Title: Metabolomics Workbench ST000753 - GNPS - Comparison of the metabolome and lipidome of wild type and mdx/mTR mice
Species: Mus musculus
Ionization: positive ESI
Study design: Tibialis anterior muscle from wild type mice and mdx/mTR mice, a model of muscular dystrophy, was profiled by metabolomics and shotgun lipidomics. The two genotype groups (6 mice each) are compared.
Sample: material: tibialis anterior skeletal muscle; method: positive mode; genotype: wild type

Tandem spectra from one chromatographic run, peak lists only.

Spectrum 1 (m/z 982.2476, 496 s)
peak_mz: 982.260, I: 10000
peak_mz: 371.107, I: 1406
peak_mz: 355.069, I: 1033
peak_mz: 445.121, I: 844
peak_mz: 429.089, I: 549
peak_mz: 341.019, I: 398
peak_mz: 281.051, I: 262
peak_mz: 519.137, I: 233
peak_mz: 922.649, I: 164
peak_mz: 952.030, I: 146
peak_mz: 837.669, I: 137
peak_mz: 297.083, I: 132
peak_mz: 223.057, I: 131
peak_mz: 922.578, I: 109

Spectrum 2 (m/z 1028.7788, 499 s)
peak_mz: 1028.766, I: 10000
peak_mz: 577.517, I: 2581
peak_mz: 623.501, I: 1094
peak_mz: 649.518, I: 839
peak_mz: 1011.746, I: 488
peak_mz: 993.752, I: 242
peak_mz: 993.717, I: 220
peak_mz: 575.494, I: 209
peak_mz: 968.601, I: 156
peak_mz: 575.517, I: 132
peak_mz: 837.668, I: 130
peak_mz: 968.571, I: 121
peak_mz: 339.293, I: 113
peak_mz: 601.532, I: 106

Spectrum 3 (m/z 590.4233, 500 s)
peak_mz: 590.425, I: 10000
peak_mz: 573.402, I: 2208
peak_mz: 133.087, I: 627
peak_mz: 291.229, I: 486
peak_mz: 541.489, I: 265
peak_mz: 89.062, I: 209
peak_mz: 335.253, I: 209
peak_mz: 265.167, I: 186
peak_mz: 71.088, I: 180
peak_mz: 209.117, I: 165
peak_mz: 572.538, I: 136
peak_mz: 572.565, I: 136
peak_mz: 447.234, I: 121
peak_mz: 191.108, I: 118

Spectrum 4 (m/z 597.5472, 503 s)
peak_mz: 579.534, I: 10000
peak_mz: 313.274, I: 4414
peak_mz: 341.301, I: 3701
peak_mz: 597.549, I: 2927
peak_mz: 314.275, I: 2214
peak_mz: 580.557, I: 1099
peak_mz: 340.291, I: 673
peak_mz: 534.448, I: 422
peak_mz: 580.614, I: 367
peak_mz: 339.292, I: 252
peak_mz: 562.583, I: 216
peak_mz: 266.279, I: 199
peak_mz: 59.066, I: 187
peak_mz: 137.136, I: 178

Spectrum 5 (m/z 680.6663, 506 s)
peak_mz: 663.453, I: 10000
peak_mz: 575.503, I: 4363
peak_mz: 607.390, I: 3198
peak_mz: 409.331, I: 2505
peak_mz: 381.299, I: 2462
peak_mz: 407.316, I: 2388
peak_mz: 551.330, I: 2141
peak_mz: 383.315, I: 1801
peak_mz: 495.268, I: 1702
peak_mz: 59.062, I: 993
peak_mz: 439.205, I: 421
peak_mz: 547.472, I: 359
peak_mz: 604.602, I: 313
peak_mz: 435.348, I: 300

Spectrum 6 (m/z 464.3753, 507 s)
peak_mz: 464.377, I: 10000
peak_mz: 74.098, I: 4966
peak_mz: 447.099, I: 520
peak_mz: 343.021, I: 455
peak_mz: 391.284, I: 365
peak_mz: 88.108, I: 346
peak_mz: 157.092, I: 77

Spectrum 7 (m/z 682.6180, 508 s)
peak_mz: 665.459, I: 10000
peak_mz: 577.507, I: 6087
peak_mz: 408.320, I: 3456
peak_mz: 409.322, I: 3221
peak_mz: 384.316, I: 2055
peak_mz: 609.397, I: 1953
peak_mz: 385.323, I: 1804
peak_mz: 576.506, I: 1464
peak_mz: 407.314, I: 1337
peak_mz: 383.315, I: 1303
peak_mz: 553.341, I: 1247
peak_mz: 497.267, I: 677
peak_mz: 496.271, I: 589
peak_mz: 59.063, I: 588

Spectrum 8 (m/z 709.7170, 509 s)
peak_mz: 709.708, I: 10000
peak_mz: 88.112, I: 1460
peak_mz: 604.598, I: 1126
peak_mz: 59.062, I: 304
peak_mz: 586.594, I: 260
peak_mz: 622.603, I: 260
peak_mz: 437.344, I: 193
peak_mz: 411.340, I: 187
peak_mz: 412.326, I: 172
peak_mz: 264.272, I: 161
peak_mz: 664.423, I: 158
peak_mz: 604.561, I: 151
peak_mz: 632.545, I: 145
peak_mz: 692.565, I: 141

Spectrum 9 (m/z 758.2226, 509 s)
peak_mz: 758.220, I: 10000
peak_mz: 281.050, I: 1869
peak_mz: 503.106, I: 1625
peak_mz: 429.086, I: 1159
peak_mz: 341.017, I: 842
peak_mz: 415.035, I: 734
peak_mz: 355.069, I: 632
peak_mz: 221.083, I: 424
peak_mz: 184.071, I: 275
peak_mz: 147.064, I: 186
peak_mz: 207.031, I: 171
peak_mz: 326.965, I: 151
peak_mz: 295.101, I: 111
peak_mz: 266.998, I: 93

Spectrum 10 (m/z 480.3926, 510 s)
peak_mz: 480.393, I: 10000
peak_mz: 88.112, I: 7681
peak_mz: 89.116, I: 3269
peak_mz: 167.991, I: 3179
peak_mz: 462.253, I: 831
peak_mz: 478.859, I: 677
peak_mz: 135.118, I: 674
peak_mz: 444.472, I: 652
peak_mz: 471.826, I: 504
peak_mz: 463.389, I: 499
peak_mz: 462.471, I: 333
peak_mz: 462.235, I: 249
peak_mz: 88.082, I: 218
peak_mz: 165.087, I: 199

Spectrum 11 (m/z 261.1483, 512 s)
peak_mz: 159.020, I: 10000
peak_mz: 141.002, I: 7968
peak_mz: 98.975, I: 6374
peak_mz: 220.056, I: 5430
peak_mz: 160.042, I: 3857
peak_mz: 244.123, I: 3813
peak_mz: 99.979, I: 915
peak_mz: 140.003, I: 722

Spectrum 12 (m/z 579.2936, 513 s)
peak_mz: 301.139, I: 10000
peak_mz: 579.288, I: 2010

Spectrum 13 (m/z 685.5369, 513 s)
peak_mz: 685.539, I: 10000
peak_mz: 430.090, I: 535
peak_mz: 429.084, I: 324
peak_mz: 342.025, I: 193
peak_mz: 341.018, I: 188
peak_mz: 339.286, I: 183
peak_mz: 356.064, I: 179
peak_mz: 355.072, I: 179
peak_mz: 407.312, I: 153
peak_mz: 668.569, I: 147
peak_mz: 575.502, I: 136
peak_mz: 385.286, I: 93
peak_mz: 597.456, I: 93

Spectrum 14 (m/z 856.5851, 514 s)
peak_mz: 856.582, I: 10000
peak_mz: 838.712, I: 5669
peak_mz: 676.663, I: 1503
peak_mz: 658.653, I: 1307
peak_mz: 797.508, I: 1141
peak_mz: 673.515, I: 797
peak_mz: 791.552, I: 446
peak_mz: 292.299, I: 397
peak_mz: 761.506, I: 311
peak_mz: 184.072, I: 276
peak_mz: 646.650, I: 217
peak_mz: 694.676, I: 216
peak_mz: 773.532, I: 198
peak_mz: 821.642, I: 118

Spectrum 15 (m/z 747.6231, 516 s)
peak_mz: 747.627, I: 10000
peak_mz: 184.074, I: 1090
peak_mz: 59.064, I: 433
peak_mz: 606.553, I: 238
peak_mz: 651.540, I: 164
peak_mz: 469.322, I: 157
peak_mz: 606.572, I: 139
peak_mz: 185.069, I: 110
peak_mz: 59.071, I: 56

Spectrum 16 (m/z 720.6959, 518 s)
peak_mz: 720.694, I: 10000
peak_mz: 579.535, I: 2556
peak_mz: 601.513, I: 687
peak_mz: 59.063, I: 594
peak_mz: 184.073, I: 576
peak_mz: 423.344, I: 562
peak_mz: 619.623, I: 443
peak_mz: 703.678, I: 294
peak_mz: 685.596, I: 203
peak_mz: 421.328, I: 182
peak_mz: 703.589, I: 176
peak_mz: 421.350, I: 175
peak_mz: 644.659, I: 163
peak_mz: 619.644, I: 138

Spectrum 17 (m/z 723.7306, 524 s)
peak_mz: 663.454, I: 10000
peak_mz: 723.727, I: 4055
peak_mz: 706.501, I: 2661
peak_mz: 607.392, I: 2101
peak_mz: 551.329, I: 1147
peak_mz: 59.062, I: 985
peak_mz: 495.268, I: 756
peak_mz: 88.112, I: 653
peak_mz: 618.622, I: 406
peak_mz: 604.531, I: 402
peak_mz: 608.567, I: 271
peak_mz: 423.341, I: 261
peak_mz: 422.336, I: 248
peak_mz: 664.441, I: 236

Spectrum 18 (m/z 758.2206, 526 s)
peak_mz: 758.220, I: 10000
peak_mz: 184.072, I: 3693
peak_mz: 281.049, I: 1211
peak_mz: 503.104, I: 906
peak_mz: 429.088, I: 652
peak_mz: 341.015, I: 514
peak_mz: 415.033, I: 453
peak_mz: 355.069, I: 409
peak_mz: 221.079, I: 249
peak_mz: 756.144, I: 146
peak_mz: 207.029, I: 140

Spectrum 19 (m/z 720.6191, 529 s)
peak_mz: 579.535, I: 10000
peak_mz: 184.072, I: 3115
peak_mz: 601.521, I: 3035
peak_mz: 421.325, I: 1929
peak_mz: 549.487, I: 1659
peak_mz: 605.555, I: 1221
peak_mz: 703.683, I: 965
peak_mz: 423.340, I: 878
peak_mz: 702.656, I: 833
peak_mz: 703.629, I: 746
peak_mz: 447.348, I: 727
peak_mz: 685.691, I: 520
peak_mz: 423.362, I: 463
peak_mz: 587.521, I: 449

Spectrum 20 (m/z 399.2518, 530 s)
peak_mz: 399.253, I: 10000
peak_mz: 197.082, I: 2163
peak_mz: 381.318, I: 698
peak_mz: 381.231, I: 558
peak_mz: 255.193, I: 456
peak_mz: 317.118, I: 381
peak_mz: 299.155, I: 370
peak_mz: 299.171, I: 370
peak_mz: 296.308, I: 369
peak_mz: 175.018, I: 284
peak_mz: 88.111, I: 268
peak_mz: 338.960, I: 263
peak_mz: 338.994, I: 263
peak_mz: 233.118, I: 218

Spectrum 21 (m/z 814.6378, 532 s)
peak_mz: 184.073, I: 10000
peak_mz: 673.514, I: 1390
peak_mz: 185.078, I: 950
peak_mz: 771.475, I: 839
peak_mz: 629.534, I: 783
peak_mz: 88.113, I: 682
peak_mz: 756.570, I: 662
peak_mz: 551.499, I: 655
peak_mz: 796.688, I: 575
peak_mz: 745.514, I: 517
peak_mz: 796.654, I: 485
peak_mz: 812.111, I: 441
peak_mz: 754.630, I: 425
peak_mz: 747.487, I: 376

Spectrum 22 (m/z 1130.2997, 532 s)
peak_mz: 1130.297, I: 10000
peak_mz: 371.100, I: 1181
peak_mz: 445.118, I: 1033
peak_mz: 355.068, I: 768
peak_mz: 429.090, I: 535
peak_mz: 341.017, I: 271
peak_mz: 281.050, I: 243
peak_mz: 519.140, I: 200
peak_mz: 503.107, I: 148
peak_mz: 266.999, I: 86
peak_mz: 297.082, I: 70
peak_mz: 667.190, I: 59
peak_mz: 221.082, I: 51

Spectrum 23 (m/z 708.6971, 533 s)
peak_mz: 708.689, I: 10000
peak_mz: 409.332, I: 5527
peak_mz: 603.536, I: 3748
peak_mz: 575.502, I: 2651
peak_mz: 435.346, I: 2285
peak_mz: 411.347, I: 2146
peak_mz: 59.063, I: 1866
peak_mz: 632.631, I: 700
peak_mz: 407.314, I: 535
peak_mz: 691.590, I: 287
peak_mz: 706.441, I: 195
peak_mz: 263.237, I: 184
peak_mz: 650.640, I: 177
peak_mz: 265.252, I: 166

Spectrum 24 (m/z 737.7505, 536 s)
peak_mz: 737.746, I: 10000
peak_mz: 88.113, I: 1582
peak_mz: 632.628, I: 1116
peak_mz: 702.584, I: 613
peak_mz: 579.540, I: 573
peak_mz: 650.634, I: 454
peak_mz: 604.532, I: 425
peak_mz: 439.368, I: 418
peak_mz: 720.508, I: 403
peak_mz: 438.352, I: 365
peak_mz: 702.563, I: 345
peak_mz: 432.289, I: 323
peak_mz: 677.522, I: 296
peak_mz: 702.636, I: 294

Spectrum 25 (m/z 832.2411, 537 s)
peak_mz: 832.240, I: 10000
peak_mz: 355.069, I: 2208
peak_mz: 281.050, I: 679
peak_mz: 429.088, I: 380
peak_mz: 503.108, I: 374
peak_mz: 221.084, I: 368
peak_mz: 184.072, I: 295
peak_mz: 341.019, I: 250
peak_mz: 415.036, I: 238
peak_mz: 577.128, I: 185
peak_mz: 266.998, I: 117
peak_mz: 400.982, I: 94
peak_mz: 295.102, I: 88
peak_mz: 815.218, I: 87

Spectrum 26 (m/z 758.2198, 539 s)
peak_mz: 758.216, I: 10000
peak_mz: 184.073, I: 5843
peak_mz: 281.052, I: 1187
peak_mz: 503.108, I: 897
peak_mz: 429.089, I: 768
peak_mz: 613.894, I: 511
peak_mz: 341.015, I: 431
peak_mz: 355.068, I: 374
peak_mz: 415.030, I: 359
peak_mz: 221.087, I: 246
peak_mz: 756.143, I: 219

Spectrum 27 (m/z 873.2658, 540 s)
peak_mz: 873.267, I: 10000
peak_mz: 184.072, I: 4423
peak_mz: 185.074, I: 528
peak_mz: 688.628, I: 403
peak_mz: 59.062, I: 393
peak_mz: 870.927, I: 227
peak_mz: 855.738, I: 190

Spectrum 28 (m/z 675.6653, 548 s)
peak_mz: 640.628, I: 10000
peak_mz: 360.352, I: 2101
peak_mz: 675.665, I: 1189
peak_mz: 658.638, I: 356

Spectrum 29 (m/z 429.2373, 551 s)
peak_mz: 429.242, I: 10000
peak_mz: 165.090, I: 6382
peak_mz: 411.367, I: 1543
peak_mz: 205.119, I: 1078
peak_mz: 163.112, I: 818
peak_mz: 191.109, I: 740
peak_mz: 177.089, I: 675
peak_mz: 149.094, I: 673
peak_mz: 261.188, I: 637
peak_mz: 233.152, I: 602
peak_mz: 401.339, I: 565
peak_mz: 59.064, I: 532
peak_mz: 203.142, I: 482
peak_mz: 373.327, I: 436

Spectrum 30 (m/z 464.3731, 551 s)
peak_mz: 74.097, I: 10000
peak_mz: 447.402, I: 1402
peak_mz: 447.120, I: 935
peak_mz: 301.142, I: 767
peak_mz: 446.367, I: 700
peak_mz: 343.004, I: 614
peak_mz: 171.144, I: 578
peak_mz: 88.114, I: 519
peak_mz: 447.251, I: 467
peak_mz: 172.113, I: 290
peak_mz: 429.075, I: 229
peak_mz: 343.030, I: 205

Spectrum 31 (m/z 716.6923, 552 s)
peak_mz: 716.692, I: 10000
peak_mz: 59.063, I: 1877
peak_mz: 699.603, I: 231
peak_mz: 714.430, I: 68
peak_mz: 601.510, I: 65

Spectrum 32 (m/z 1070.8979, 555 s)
peak_mz: 1070.894, I: 10000
peak_mz: 680.616, I: 8384
peak_mz: 413.265, I: 7871
peak_mz: 663.449, I: 948
peak_mz: 680.487, I: 267
peak_mz: 301.139, I: 109
peak_mz: 414.272, I: 106

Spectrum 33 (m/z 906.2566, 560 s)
peak_mz: 906.260, I: 10000
peak_mz: 429.088, I: 1555
peak_mz: 355.069, I: 1035
peak_mz: 341.017, I: 352
peak_mz: 281.051, I: 323
peak_mz: 221.084, I: 269
peak_mz: 503.106, I: 157
peak_mz: 889.230, I: 131
peak_mz: 295.102, I: 106
peak_mz: 415.036, I: 89
peak_mz: 207.031, I: 76
peak_mz: 651.143, I: 59
peak_mz: 577.128, I: 57
peak_mz: 903.362, I: 54

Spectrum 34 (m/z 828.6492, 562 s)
peak_mz: 828.652, I: 10000
peak_mz: 769.478, I: 3482
peak_mz: 645.486, I: 2747
peak_mz: 811.628, I: 1014
peak_mz: 623.497, I: 363
peak_mz: 817.611, I: 282
peak_mz: 783.611, I: 256
peak_mz: 577.514, I: 234
peak_mz: 810.681, I: 219
peak_mz: 509.451, I: 177
peak_mz: 601.516, I: 136
peak_mz: 149.131, I: 136
peak_mz: 465.444, I: 124

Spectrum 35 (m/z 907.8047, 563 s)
peak_mz: 806.569, I: 10000
peak_mz: 429.088, I: 5854
peak_mz: 355.067, I: 4941
peak_mz: 430.098, I: 4442
peak_mz: 890.731, I: 2638
peak_mz: 341.022, I: 2617
peak_mz: 608.507, I: 2594
peak_mz: 431.087, I: 2516
peak_mz: 604.533, I: 2455
peak_mz: 872.748, I: 1846
peak_mz: 890.695, I: 1843
peak_mz: 820.567, I: 1747
peak_mz: 356.063, I: 1640
peak_mz: 281.049, I: 1558

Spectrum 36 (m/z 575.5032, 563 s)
peak_mz: 575.502, I: 10000
peak_mz: 280.162, I: 1753
peak_mz: 279.158, I: 1733
peak_mz: 197.080, I: 1583
peak_mz: 149.022, I: 963
peak_mz: 205.084, I: 632
peak_mz: 206.088, I: 432
peak_mz: 150.024, I: 420
peak_mz: 237.111, I: 141
peak_mz: 325.291, I: 125
peak_mz: 255.217, I: 103
peak_mz: 199.152, I: 91
peak_mz: 505.322, I: 87
peak_mz: 175.144, I: 86

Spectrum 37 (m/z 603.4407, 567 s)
peak_mz: 603.439, I: 10000
peak_mz: 197.079, I: 2200
peak_mz: 571.411, I: 212
peak_mz: 585.430, I: 200
peak_mz: 237.110, I: 159
peak_mz: 353.321, I: 116
peak_mz: 149.130, I: 105
peak_mz: 283.242, I: 93
peak_mz: 163.147, I: 90
peak_mz: 399.258, I: 88
peak_mz: 407.362, I: 82
peak_mz: 263.122, I: 82
peak_mz: 189.160, I: 81
peak_mz: 161.131, I: 81

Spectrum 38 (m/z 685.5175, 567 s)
peak_mz: 685.515, I: 10000
peak_mz: 197.080, I: 1587
peak_mz: 429.080, I: 217
peak_mz: 365.319, I: 146
peak_mz: 356.070, I: 144
peak_mz: 430.099, I: 135
peak_mz: 657.490, I: 126
peak_mz: 243.205, I: 119
peak_mz: 237.109, I: 98
peak_mz: 299.270, I: 97
peak_mz: 475.438, I: 89
peak_mz: 468.421, I: 88
peak_mz: 279.161, I: 85
peak_mz: 653.513, I: 78

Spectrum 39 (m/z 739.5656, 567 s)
peak_mz: 739.561, I: 10000
peak_mz: 197.080, I: 1259
peak_mz: 494.425, I: 1036
peak_mz: 466.396, I: 1011
peak_mz: 522.459, I: 969
peak_mz: 550.494, I: 907
peak_mz: 465.391, I: 795
peak_mz: 440.382, I: 699
peak_mz: 468.413, I: 648
peak_mz: 578.523, I: 551
peak_mz: 493.429, I: 422
peak_mz: 467.407, I: 416
peak_mz: 439.378, I: 387
peak_mz: 549.484, I: 355

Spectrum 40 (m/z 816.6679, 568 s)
peak_mz: 816.679, I: 10000
peak_mz: 799.638, I: 2085
peak_mz: 197.080, I: 736
peak_mz: 198.085, I: 550
peak_mz: 199.086, I: 435
peak_mz: 184.074, I: 373
peak_mz: 781.633, I: 174
peak_mz: 519.436, I: 167
peak_mz: 545.449, I: 166
peak_mz: 200.087, I: 163
peak_mz: 758.563, I: 116
peak_mz: 573.486, I: 115
peak_mz: 547.472, I: 101
peak_mz: 518.427, I: 97

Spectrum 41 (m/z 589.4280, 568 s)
peak_mz: 589.425, I: 10000
peak_mz: 197.079, I: 1941
peak_mz: 557.408, I: 305
peak_mz: 557.546, I: 305
peak_mz: 149.135, I: 236
peak_mz: 271.236, I: 213
peak_mz: 237.111, I: 182
peak_mz: 339.294, I: 159
peak_mz: 571.406, I: 154
peak_mz: 571.431, I: 154
peak_mz: 571.604, I: 154
peak_mz: 321.179, I: 154
peak_mz: 557.376, I: 152
peak_mz: 217.197, I: 143

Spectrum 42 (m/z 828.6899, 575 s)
peak_mz: 828.701, I: 10000
peak_mz: 769.477, I: 1871
peak_mz: 645.485, I: 1530
peak_mz: 573.488, I: 676
peak_mz: 811.681, I: 513
peak_mz: 533.455, I: 467
peak_mz: 211.096, I: 432
peak_mz: 557.458, I: 347
peak_mz: 531.440, I: 346
peak_mz: 599.507, I: 282
peak_mz: 571.473, I: 241
peak_mz: 623.502, I: 206
peak_mz: 547.473, I: 169
peak_mz: 597.486, I: 154

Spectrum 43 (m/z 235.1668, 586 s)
peak_mz: 235.170, I: 10000
peak_mz: 179.107, I: 1379
peak_mz: 218.109, I: 533
peak_mz: 217.105, I: 531
peak_mz: 57.070, I: 453
peak_mz: 133.968, I: 298
peak_mz: 57.077, I: 78
peak_mz: 123.045, I: 57
peak_mz: 98.975, I: 51

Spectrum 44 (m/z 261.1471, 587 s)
peak_mz: 98.975, I: 10000
peak_mz: 98.982, I: 9102
peak_mz: 201.069, I: 8968
peak_mz: 242.975, I: 7396
peak_mz: 141.002, I: 5631
peak_mz: 159.027, I: 3989
peak_mz: 99.978, I: 3163
peak_mz: 159.998, I: 2000

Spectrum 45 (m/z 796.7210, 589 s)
peak_mz: 796.716, I: 10000
peak_mz: 523.463, I: 1061
peak_mz: 551.487, I: 717
peak_mz: 550.482, I: 636
peak_mz: 522.454, I: 621
peak_mz: 525.467, I: 612
peak_mz: 524.467, I: 569
peak_mz: 498.444, I: 468
peak_mz: 549.478, I: 452
peak_mz: 579.500, I: 378
peak_mz: 197.077, I: 340
peak_mz: 495.434, I: 315
peak_mz: 578.508, I: 275
peak_mz: 655.539, I: 248

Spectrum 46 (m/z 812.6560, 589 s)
peak_mz: 197.080, I: 10000
peak_mz: 795.632, I: 9499
peak_mz: 184.071, I: 3287
peak_mz: 797.646, I: 1821
peak_mz: 627.523, I: 1675
peak_mz: 753.480, I: 1639
peak_mz: 777.635, I: 1265
peak_mz: 671.494, I: 1237
peak_mz: 794.678, I: 1212
peak_mz: 163.151, I: 1159
peak_mz: 149.134, I: 1029
peak_mz: 355.235, I: 900
peak_mz: 754.555, I: 787
peak_mz: 317.180, I: 766

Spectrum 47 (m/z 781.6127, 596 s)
peak_mz: 781.606, I: 10000
peak_mz: 197.080, I: 1149
peak_mz: 536.473, I: 941
peak_mz: 522.459, I: 732
peak_mz: 508.444, I: 651
peak_mz: 510.465, I: 629
peak_mz: 509.460, I: 459
peak_mz: 507.434, I: 445
peak_mz: 521.456, I: 344
peak_mz: 538.493, I: 305
peak_mz: 535.466, I: 262
peak_mz: 763.606, I: 236
peak_mz: 496.450, I: 206
peak_mz: 184.072, I: 206

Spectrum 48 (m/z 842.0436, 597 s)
peak_mz: 823.843, I: 10000
peak_mz: 700.548, I: 5532
peak_mz: 842.040, I: 4852
peak_mz: 547.482, I: 3912
peak_mz: 823.735, I: 3600
peak_mz: 806.721, I: 3562
peak_mz: 783.557, I: 2341
peak_mz: 533.472, I: 1931
peak_mz: 102.132, I: 1690
peak_mz: 806.677, I: 1188

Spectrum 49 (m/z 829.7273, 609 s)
peak_mz: 829.725, I: 10000
peak_mz: 573.486, I: 1945
peak_mz: 601.517, I: 432
peak_mz: 811.722, I: 428
peak_mz: 575.499, I: 314
peak_mz: 811.698, I: 294
peak_mz: 770.479, I: 267
peak_mz: 551.498, I: 242
peak_mz: 549.484, I: 231
peak_mz: 547.472, I: 207
peak_mz: 646.497, I: 133
peak_mz: 261.221, I: 120
peak_mz: 499.448, I: 115
peak_mz: 551.523, I: 112

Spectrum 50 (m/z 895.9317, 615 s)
peak_mz: 827.707, I: 10000
peak_mz: 551.504, I: 9662
peak_mz: 623.502, I: 7663
peak_mz: 808.598, I: 4900
peak_mz: 88.113, I: 4721
peak_mz: 550.484, I: 4204
peak_mz: 608.868, I: 3586
peak_mz: 609.858, I: 3192
peak_mz: 551.484, I: 2999
peak_mz: 293.228, I: 2950
peak_mz: 600.505, I: 2903
peak_mz: 878.734, I: 2874
peak_mz: 848.690, I: 2822
peak_mz: 611.880, I: 2567

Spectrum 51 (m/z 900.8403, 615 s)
peak_mz: 601.512, I: 10000
peak_mz: 603.526, I: 9007
peak_mz: 883.763, I: 8397
peak_mz: 602.521, I: 7226
peak_mz: 600.505, I: 6373
peak_mz: 599.501, I: 2352
peak_mz: 605.539, I: 1924
peak_mz: 604.537, I: 1715
peak_mz: 865.756, I: 931
peak_mz: 627.523, I: 929
peak_mz: 577.508, I: 771
peak_mz: 626.520, I: 640
peak_mz: 576.503, I: 622
peak_mz: 897.911, I: 526

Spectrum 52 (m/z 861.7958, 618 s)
peak_mz: 564.506, I: 10000
peak_mz: 562.490, I: 7683
peak_mz: 588.507, I: 7632
peak_mz: 576.505, I: 7537
peak_mz: 602.520, I: 6071
peak_mz: 563.503, I: 5720
peak_mz: 561.485, I: 4254
peak_mz: 844.746, I: 3589
peak_mz: 587.502, I: 3586
peak_mz: 575.501, I: 3512
peak_mz: 590.520, I: 3390
peak_mz: 601.512, I: 2699
peak_mz: 604.534, I: 2505
peak_mz: 574.490, I: 2365

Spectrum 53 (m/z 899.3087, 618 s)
peak_mz: 577.519, I: 10000
peak_mz: 625.521, I: 5943
peak_mz: 578.522, I: 5313
peak_mz: 599.504, I: 4148
peak_mz: 626.524, I: 3563
peak_mz: 882.764, I: 3529
peak_mz: 881.758, I: 3366
peak_mz: 601.519, I: 3230
peak_mz: 600.502, I: 2537
peak_mz: 551.502, I: 2342
peak_mz: 602.522, I: 1672
peak_mz: 899.311, I: 1663
peak_mz: 575.501, I: 1641
peak_mz: 313.273, I: 1335

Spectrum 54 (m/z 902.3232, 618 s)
peak_mz: 602.522, I: 10000
peak_mz: 902.325, I: 9638
peak_mz: 597.862, I: 4704
peak_mz: 604.537, I: 4664
peak_mz: 603.530, I: 4440
peak_mz: 601.518, I: 4241
peak_mz: 613.892, I: 2455
peak_mz: 605.541, I: 1238
peak_mz: 884.774, I: 1133
peak_mz: 885.780, I: 672
peak_mz: 596.860, I: 447
peak_mz: 598.870, I: 286
peak_mz: 580.520, I: 249
peak_mz: 630.543, I: 219

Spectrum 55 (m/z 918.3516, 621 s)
peak_mz: 613.890, I: 10000
peak_mz: 918.350, I: 9307
peak_mz: 614.898, I: 2905
peak_mz: 612.885, I: 2891
peak_mz: 611.925, I: 330
peak_mz: 915.420, I: 283
peak_mz: 615.897, I: 217

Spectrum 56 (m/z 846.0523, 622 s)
peak_mz: 574.481, I: 10000
peak_mz: 785.655, I: 9919
peak_mz: 537.482, I: 8207
peak_mz: 575.508, I: 2547
peak_mz: 573.492, I: 2543
peak_mz: 562.479, I: 2519
peak_mz: 184.075, I: 1441
peak_mz: 828.753, I: 1019

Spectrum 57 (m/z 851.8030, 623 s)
peak_mz: 577.508, I: 10000
peak_mz: 578.513, I: 9702
peak_mz: 576.505, I: 4915
peak_mz: 553.507, I: 4374
peak_mz: 552.500, I: 4198
peak_mz: 554.510, I: 3100
peak_mz: 551.495, I: 2587
peak_mz: 579.528, I: 1321
peak_mz: 580.531, I: 1134
peak_mz: 550.484, I: 1098
peak_mz: 575.501, I: 979
peak_mz: 834.751, I: 470
peak_mz: 549.488, I: 362
peak_mz: 606.549, I: 261

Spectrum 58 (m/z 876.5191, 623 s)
peak_mz: 577.510, I: 10000
peak_mz: 576.505, I: 9740
peak_mz: 602.522, I: 8654
peak_mz: 603.525, I: 8481
peak_mz: 578.521, I: 7748
peak_mz: 579.524, I: 6805
peak_mz: 575.502, I: 4274
peak_mz: 859.764, I: 3056
peak_mz: 601.518, I: 2890
peak_mz: 605.540, I: 2077
peak_mz: 604.537, I: 1890
peak_mz: 841.761, I: 456
peak_mz: 873.986, I: 384
peak_mz: 263.236, I: 361

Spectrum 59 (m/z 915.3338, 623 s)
peak_mz: 915.331, I: 10000
peak_mz: 611.878, I: 7100
peak_mz: 610.871, I: 6963
peak_mz: 612.884, I: 5347
peak_mz: 613.890, I: 2710
peak_mz: 609.865, I: 1116
peak_mz: 614.892, I: 423
peak_mz: 912.401, I: 219
peak_mz: 608.858, I: 78

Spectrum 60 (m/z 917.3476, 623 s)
peak_mz: 612.884, I: 10000
peak_mz: 917.344, I: 9644
peak_mz: 613.891, I: 7603
peak_mz: 611.879, I: 2778
peak_mz: 614.896, I: 2037
peak_mz: 914.415, I: 402
peak_mz: 610.930, I: 207
peak_mz: 610.878, I: 202
peak_mz: 615.896, I: 159
